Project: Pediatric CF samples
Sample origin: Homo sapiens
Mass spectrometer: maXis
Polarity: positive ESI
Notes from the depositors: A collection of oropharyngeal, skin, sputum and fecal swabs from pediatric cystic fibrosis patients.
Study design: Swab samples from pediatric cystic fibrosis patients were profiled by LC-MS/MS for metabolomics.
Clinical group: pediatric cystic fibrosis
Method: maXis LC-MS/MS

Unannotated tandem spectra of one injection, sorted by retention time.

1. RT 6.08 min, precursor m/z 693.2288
strong (>30%): 337.1043
medium (5-30%): 149.0559 217.0441 338.1095 365.1347 379.1098 381.1265
weak (<5%): 176.1118 191.1481 235.1419 243.1152 337.2351 349.2072 366.1432 380.1262 409.2345 437.1975 457.2778 484.1355 537.1543 621.3401 649.4062

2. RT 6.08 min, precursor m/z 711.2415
strong (>30%): 365.1007 365.1345
medium (5-30%): 149.0585 196.1242 217.0438 303.2196 337.1054 353.2126 366.0984 366.1378 367.1454 367.2432 369.0896 393.2186 396.1738 399.1751 493.2252 501.0638 585.4814 651.2563
weak (<5%): 475.2088 709.3439

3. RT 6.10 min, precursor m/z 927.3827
strong (>30%): 927.3818
medium (5-30%): 867.3672 923.0162 924.0107
weak (<5%): 169.1081 185.1249 191.1077 226.9477 261.1172 293.2075 328.2014 337.1078 369.2126 389.1923 406.2359 477.2289 490.3381 534.3447 795.8186 807.3365 868.3666 869.3835

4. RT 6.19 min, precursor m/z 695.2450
strong (>30%): 381.1291
medium (5-30%): 337.1017 338.1053 382.1316
weak (<5%): 341.1911 383.1357

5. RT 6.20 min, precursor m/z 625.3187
strong (>30%): 381.1295 625.3130
medium (5-30%): 107.1004 149.0507 157.1025 207.0252 211.0946 267.1520 269.1093 322.0597 337.1058 341.1579 341.1922 382.1256 383.1759 400.1878 416.1462 437.2053 438.2180 455.9928 530.7485 622.0241

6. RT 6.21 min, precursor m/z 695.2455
strong (>30%): 381.1286
medium (5-30%): 337.1052 382.1318
weak (<5%): 338.1098 383.1327

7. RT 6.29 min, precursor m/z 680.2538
strong (>30%): 337.1049 365.1350
medium (5-30%): 133.0851 338.1077 363.1268 366.1391 381.1294
weak (<5%): 89.0607 144.0746 177.1118 184.0695 278.8545 297.2823 319.1803 339.1137 364.1258 367.1781 369.1870 371.2000 575.2928 677.4359 678.4318

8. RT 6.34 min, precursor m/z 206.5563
strong (>30%): 105.0330 179.0018 197.0118
medium (5-30%): 95.0496 106.0342 121.0242 132.9725 145.0189 160.9901 161.9928 164.9857 165.9873 169.9832 184.0061 189.0999 198.0131 199.0416 201.0396 202.0130
weak (<5%): 147.9778 180.0034 180.9939

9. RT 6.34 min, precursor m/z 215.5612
strong (>30%): 105.0333 160.9907 178.9987 197.0104
medium (5-30%): 106.0354 116.9971 147.9860 169.0677 184.0046 202.0140
weak (<5%): 95.0472 95.0852 118.9782 136.9221 148.0877 153.0139 155.1020 161.9997 178.9530 180.0019 180.9998 198.0179

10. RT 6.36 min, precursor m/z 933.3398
strong (>30%): 619.2231
medium (5-30%): 620.2266 621.2268 637.2343
weak (<5%): 469.0487 638.2377

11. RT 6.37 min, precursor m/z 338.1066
strong (>30%): 105.0319 149.0599 153.0706 201.0005 338.1110
medium (5-30%): 106.0280 123.1168 134.9808 141.0940 150.0686 151.0637 161.0602 178.9926 181.9869 182.9900 217.0207 223.1006 237.0248

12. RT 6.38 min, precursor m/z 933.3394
strong (>30%): 619.2230 620.2271
medium (5-30%): 621.2237 637.2330 638.2392 669.3274
weak (<5%): 469.0469 622.2195

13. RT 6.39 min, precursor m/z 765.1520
strong (>30%): 451.0366 469.0458
medium (5-30%): 452.0413 470.0494 471.0500
weak (<5%): 337.1073 371.0807 453.0405

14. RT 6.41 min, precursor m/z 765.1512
strong (>30%): 451.0348 469.0463
medium (5-30%): 452.0382 470.0494 471.0458
weak (<5%): 337.0988 371.0789 389.0895 453.0372 670.3315

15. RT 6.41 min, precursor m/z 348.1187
strong (>30%): 105.0320 149.0590
medium (5-30%): 104.9725 106.0393 150.0624 163.0776 181.0378 191.0347 199.0420 199.1277 200.0495 201.0184 207.0466 225.0774 230.1334 251.0762 251.1984 252.0764 269.0980 278.0885 295.1036 296.1003

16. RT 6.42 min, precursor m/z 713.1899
strong (>30%): 399.0733 417.0844
medium (5-30%): 337.1050 371.0798 389.0904 400.0764 418.0904
weak (<5%): 149.0598 215.0223 249.0417 285.0616 338.1087 372.0814 401.0752 402.0504 411.0572 419.0919 420.0602

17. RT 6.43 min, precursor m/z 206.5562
strong (>30%): 105.0329 160.9907 179.0002 184.0044 197.0115 202.0113
medium (5-30%): 77.0398 78.0435 105.0747 106.0352 108.9743 116.9994 146.0959 147.9816 150.0650 164.9880 165.9987 182.0318 196.9212 199.0414 201.0461 204.0415

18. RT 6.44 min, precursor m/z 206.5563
strong (>30%): 105.0337 160.9903 178.9993 197.0123
medium (5-30%): 77.0386 106.0396 116.9990 124.0854 147.9821 154.9755 163.0275 179.0329 180.0057 181.0327 197.0401 202.0116
weak (<5%): 78.0128 81.0315 104.9483 161.9921 186.0131 198.0197

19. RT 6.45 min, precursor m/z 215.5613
strong (>30%): 105.0338 160.9909 179.0036 197.0099 202.0148
medium (5-30%): 77.0376 106.0401 147.9799 161.9933 165.9906 180.0009 184.0016
weak (<5%): 93.0002 117.0032 136.9224 173.1192 183.8440 184.0275 198.0031 210.9857

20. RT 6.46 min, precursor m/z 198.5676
strong (>30%): 105.0312
medium (5-30%): 59.0675 77.0061 77.0391 101.0239 119.0294 137.0432 147.9841 163.0222 165.0232 181.0345 182.0358 183.0308 189.0377 192.0775
weak (<5%): 144.0798 181.1944

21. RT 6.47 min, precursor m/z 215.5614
strong (>30%): 105.0333 160.9900 179.0005 197.0119
medium (5-30%): 77.0387 180.0100 184.0052 202.0144
weak (<5%): 105.0127 106.0452 111.0413 117.0026 161.9972 175.0172 179.9858 183.0293 201.0338 204.0184

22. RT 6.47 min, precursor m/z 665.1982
strong (>30%): 337.1034 353.0772
medium (5-30%): 338.1080 351.0854 354.0802
weak (<5%): 149.0567 334.0941 339.1083 349.1997 351.1208 355.0831

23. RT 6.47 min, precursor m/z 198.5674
strong (>30%): 105.0328 163.0232 181.0337
medium (5-30%): 77.0402 101.0258 103.0514 106.0371 135.0781 137.0428 145.0123 146.0205 159.1307 164.0296 165.0192 170.0251 173.0194 178.9968 182.0385 183.0340 186.0373 190.9960 197.0135

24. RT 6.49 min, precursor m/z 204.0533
strong (>30%): 105.0324 147.9826 160.9921 179.0014 197.0108 202.0136
medium (5-30%): 77.0401 105.0612 123.0784 147.0759 165.9892 174.0303 184.0064 188.0007 198.0155

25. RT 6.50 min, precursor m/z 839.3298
strong (>30%): 525.2139
medium (5-30%): 119.0808 123.0882 131.0837 149.0651 164.0097 251.1076 261.1434 299.1746 317.1870 337.1017 338.1110 371.0843 503.2066 524.2144 526.2178 529.1198 542.9944 543.2242 544.2294 548.1241 808.0059

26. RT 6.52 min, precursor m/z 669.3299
strong (>30%): 353.0789 355.2155 373.2243 391.2343 669.3278
medium (5-30%): 337.1052 338.1072 354.0769 356.2193 374.2292 392.2372 399.0724
weak (<5%): 149.0597 167.0673 243.1018 353.1906 365.9613 371.2135 373.2765 377.2284 666.4454 667.4588

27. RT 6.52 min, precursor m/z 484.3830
strong (>30%): 105.0323 149.0591 459.1259
medium (5-30%): 133.0851 150.0637 225.0600 303.0708 326.1055 329.0874 355.1006 356.1091 357.2482 460.1290 461.1306
weak (<5%): 106.0383 199.0429 207.0513 267.0499 311.0734 313.0756 327.1015 399.1295

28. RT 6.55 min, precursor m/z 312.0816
strong (>30%): 105.0329 149.0591

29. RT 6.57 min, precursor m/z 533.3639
strong (>30%): 533.3667
medium (5-30%): 149.0576
weak (<5%): 97.1059 109.0710 127.0711 194.1307 208.0652 217.0991 222.8765 235.0832 238.0549 262.1135 267.2162 273.1875 294.2224 316.1894 337.1118 383.0821 399.0733 421.2187 503.2991 531.3779

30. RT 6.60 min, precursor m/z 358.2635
strong (>30%): 105.0330 358.2642
medium (5-30%): 79.0547 107.0885 114.0931 121.1019 138.0173 141.0905 142.1613 143.1621 148.1143 161.0586 163.0759 171.0772 199.0345 203.0046 237.0846 254.1402 296.1884 297.1938 303.1495 310.1656

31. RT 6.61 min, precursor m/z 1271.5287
strong (>30%): 337.1003 1271.5288
medium (5-30%): 129.0527 222.1375 353.2345 469.2929 470.2549 603.3901 611.3572 716.9333 742.8863 770.3497 832.3907 887.1762 895.4941 919.4199 932.1348 951.4219 1009.9666 1172.6414 1231.5736 1267.5709

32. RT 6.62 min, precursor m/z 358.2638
strong (>30%): 105.0329
medium (5-30%): 105.0720 106.0348 123.0773 126.0681 138.1171 163.0745 164.0758 168.1729 169.9930 175.1058 187.0058 189.0020 193.0539 205.0208 206.0231 207.0515 214.0338 221.1492 304.0496 323.2290 358.2646

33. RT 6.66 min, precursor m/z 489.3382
strong (>30%): 261.1089 489.3364
medium (5-30%): 123.1151 128.0623 139.1081 174.0853 174.9934 191.1034 214.9892 262.1122 285.1689 293.1315 297.1526 329.0721 367.0773 370.3739 424.2039 438.2228 468.3558
weak (<5%): 228.0621 251.1008 300.8354

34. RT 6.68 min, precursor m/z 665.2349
strong (>30%): 337.1035 351.1189
medium (5-30%): 338.1049 352.1223
weak (<5%): 353.1238

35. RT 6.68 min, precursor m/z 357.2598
strong (>30%): 105.0332 357.2597
medium (5-30%): 118.0909 133.0997 149.0566 159.0215 163.0741 170.0448 177.0896 178.8936 197.0195 197.1394 199.0946 209.0651 216.0295 225.0589 251.0722 280.1119 282.2894 285.0352 310.2255 345.2469

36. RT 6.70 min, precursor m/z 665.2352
strong (>30%): 337.1031 351.1188
medium (5-30%): 338.1067 352.1220
weak (<5%): 353.1229

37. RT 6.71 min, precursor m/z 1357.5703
strong (>30%): 337.1176 1357.5734
medium (5-30%): 231.1177 351.1162 352.0970 478.2830 668.0663 671.9476 738.3091 780.9268 829.3503 1008.4435 1040.1112 1056.5820 1080.8672 1118.6061 1258.5397 1278.8737 1325.0153 1352.6088 1353.6349 1354.6389

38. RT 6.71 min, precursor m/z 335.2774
strong (>30%): 105.0336 106.0365 149.0583 150.0612
medium (5-30%): 105.0660 119.0486 130.1637 144.9506 147.0477 151.0603 160.9884 178.9992 185.0636 187.0551 197.0065 210.1394 215.0143 229.1120 230.1566 236.2107 282.0316 312.2068

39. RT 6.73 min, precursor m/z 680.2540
strong (>30%): 351.1190
medium (5-30%): 337.1032 352.1218 365.1337 366.1364
weak (<5%): 353.1258

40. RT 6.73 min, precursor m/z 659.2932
strong (>30%): 345.1797
medium (5-30%): 149.0588 163.0734 289.1164 335.1246 337.1030 346.1823 351.1216
weak (<5%): 136.9989 150.0626 177.1092 323.1907 347.1867

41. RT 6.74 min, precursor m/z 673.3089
strong (>30%): 345.1795
medium (5-30%): 149.0599 163.0766 346.1811 351.1187
weak (<5%): 131.0707 164.0807 181.0936 289.1157 303.1401 337.0949 352.1166 357.1649 360.2200

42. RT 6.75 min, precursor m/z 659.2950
strong (>30%): 345.1782
medium (5-30%): 149.0589 163.0746 177.1103 289.1187 337.1051 346.1808 351.1195
weak (<5%): 89.0667 133.0873 175.0931 218.1174 247.2011 290.1277 291.2445 331.1934 333.1971 338.1055 451.2481 539.1941

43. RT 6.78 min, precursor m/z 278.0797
strong (>30%): 105.0318 145.0176 197.0115 215.0211
medium (5-30%): 77.0364 95.0857 100.9901 106.0382 123.0811 131.0530 137.0118 137.0966 149.0620 159.0411 160.9918 163.0260 179.0186 181.0392 184.0711 259.0463 264.0801 267.0533

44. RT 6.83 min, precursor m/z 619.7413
strong (>30%): 337.1029
medium (5-30%): 133.0860 177.1110 221.1377 247.2037 291.2304 338.1055 451.2293
weak (<5%): 89.0599 121.0645 144.0754 165.0903 166.0900 175.0954 188.0993 210.1195 219.1195 283.1712 292.2336 335.2552 407.2019 495.2540

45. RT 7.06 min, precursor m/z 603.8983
strong (>30%): 133.0852 365.1346
medium (5-30%): 89.0592 121.0635 131.0708 165.0884 175.0929 177.1127 247.2046 261.1079 291.2303 366.1367 570.3330 570.8344
weak (<5%): 147.0798 163.0739 209.1124 263.1300 265.1653 292.2376 367.1413 407.1960

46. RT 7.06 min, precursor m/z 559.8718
strong (>30%): 121.0645 133.0854 165.0878 177.1085 247.2024 291.2285
medium (5-30%): 89.0606 147.0787 163.0725 175.0962 191.1054 193.1203 209.1180 221.1378 273.2188 283.1704 309.1920 335.2558 365.1326 386.0996 407.2014 495.2503

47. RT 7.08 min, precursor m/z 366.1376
strong (>30%): 105.0339 366.1375
medium (5-30%): 106.0360 107.0361 160.9917 162.9930 163.0740 164.9793 197.0110 202.0197 215.0234 219.0094 243.0946
weak (<5%): 78.0416 105.0802 123.0394 165.0851 172.9339 180.0049 191.0213 199.0049 287.0246

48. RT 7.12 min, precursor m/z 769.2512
strong (>30%): 427.1039 445.1134
medium (5-30%): 365.1344 399.1103 428.1072 446.1209
weak (<5%): 133.0856 163.0750 323.0784 381.1008 400.1161 429.1077 430.0852

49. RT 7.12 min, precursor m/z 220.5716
strong (>30%): 105.0335 197.0112 215.0214
medium (5-30%): 77.0418 105.0696 106.0367 160.9919 173.0224 178.9984 184.0045 199.0489 202.0138 217.0145
weak (<5%): 107.0411 116.9999 147.9821 165.9943 198.0170 200.0436 203.0171 203.1521 216.0240

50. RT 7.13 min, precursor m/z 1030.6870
strong (>30%): 133.0846 691.3118 692.3125 1030.6890
medium (5-30%): 87.0467 131.0697 175.0969 177.1083 221.1384 291.2276 317.2491 335.2538 343.2208 353.2191 365.1314 366.1409 691.2170 693.3279 709.3199 710.3182 1013.6590 1014.6777

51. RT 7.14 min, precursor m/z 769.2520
strong (>30%): 427.1043 445.1158
medium (5-30%): 365.1334 399.1099 428.1084 446.1185
weak (<5%): 163.0768 323.0786 366.1349 381.0994 429.1136

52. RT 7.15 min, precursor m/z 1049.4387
strong (>30%): 707.2896 708.2936
medium (5-30%): 709.2912 725.2997 726.3038
weak (<5%): 710.2954 711.2792 727.3032

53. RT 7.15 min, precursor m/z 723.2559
strong (>30%): 381.1080
medium (5-30%): 382.1114 383.1086
weak (<5%): 163.0739 365.1363

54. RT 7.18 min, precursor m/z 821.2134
strong (>30%): 479.0647 497.0776
medium (5-30%): 305.2467 365.1351 375.0403 477.0250 480.0712 498.0760 499.0823
weak (<5%): 87.0450 133.0885 221.1324 261.2260 352.2044 362.1271 366.1457 393.0526 481.0546 793.9696 817.5101 818.5065 819.4874

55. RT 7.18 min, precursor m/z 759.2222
strong (>30%): 399.1111 417.0771 435.0867 437.0846
medium (5-30%): 163.0750 184.0726 241.2129 365.1326 381.1013 382.1042 413.1268 417.2217 418.0801 419.0695 436.0938 438.0858 463.0873 756.4536 756.9561 757.4637
weak (<5%): 313.1505 439.0821

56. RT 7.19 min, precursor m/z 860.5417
strong (>30%): 860.5410
medium (5-30%): 365.1381
weak (<5%): 131.0669 133.0835 177.1132 181.0975 248.2020 285.2469 300.1906 307.2647 335.6939 343.2031 366.1447 515.1780 517.2402 523.1362 690.4111 821.3362 856.5767 857.5735 858.4989 858.5315

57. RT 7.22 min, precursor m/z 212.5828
strong (>30%): 105.0328 199.0454
medium (5-30%): 101.0212 106.0365 149.0605 163.0240 181.0329 183.0304 197.0111 198.0150 200.0448 201.0426 203.0545
weak (<5%): 77.0385 119.0328 147.9876 152.0223 173.0620 179.0102 179.9751 182.0339 189.0618

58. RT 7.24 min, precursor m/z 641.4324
strong (>30%): 133.0853 177.1117 261.2192 343.2230 365.1350 639.4034
medium (5-30%): 89.0598 131.0661 134.0872 147.0811 163.0707 166.0904 175.1081 221.1377 283.1739 305.2460 327.2039 349.2759 366.1342 451.2277 627.4626 639.8705

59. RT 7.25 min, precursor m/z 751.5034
strong (>30%): 133.0833 177.1113 365.1352 409.1636 411.1261 747.5536 748.5626 749.5042
medium (5-30%): 163.0767 165.0936 211.1303 265.1605 286.6829 291.2340 327.2047 337.1046 366.1404 409.2405 410.1570 512.2546 730.5320 749.4396

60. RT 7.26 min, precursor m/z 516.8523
strong (>30%): 133.0869 177.1111 221.1349
medium (5-30%): 87.0466 89.0586 144.0758 163.0741 173.0790 265.1595 283.1708 284.1402 289.1610 309.1853 310.1098 315.2894 333.1890 341.1582 353.2050 365.1342 385.2521 420.2257 503.1273

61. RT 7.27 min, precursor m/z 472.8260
strong (>30%): 89.0599 133.0852 177.1115 265.1617 471.1352 471.3238
medium (5-30%): 91.0555 121.0685 139.0835 158.0685 163.0730 257.1449 283.1707 289.1709 337.1993 400.1223 413.2916 419.2202 439.3501 440.2537 444.3215 471.2982

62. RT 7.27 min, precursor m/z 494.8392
strong (>30%): 133.0843 177.1093
medium (5-30%): 89.0597 163.0768 166.0862 189.1692 195.1260 221.1389 233.1557 241.2206 283.0967 283.1691 301.2152 321.2398 337.6926 365.1314 375.2040 419.2290 460.2624 475.1212 493.2209 493.3163

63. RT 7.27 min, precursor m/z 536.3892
strong (>30%): 89.0598 133.0845 163.0750 177.1110 362.1238
medium (5-30%): 134.0887 221.1365 227.2407 239.1484 265.1545 283.1739 289.1602 301.1116 307.2640 309.1917 331.1776 353.2115 503.1349 504.1423 505.1440 521.1455 525.2874
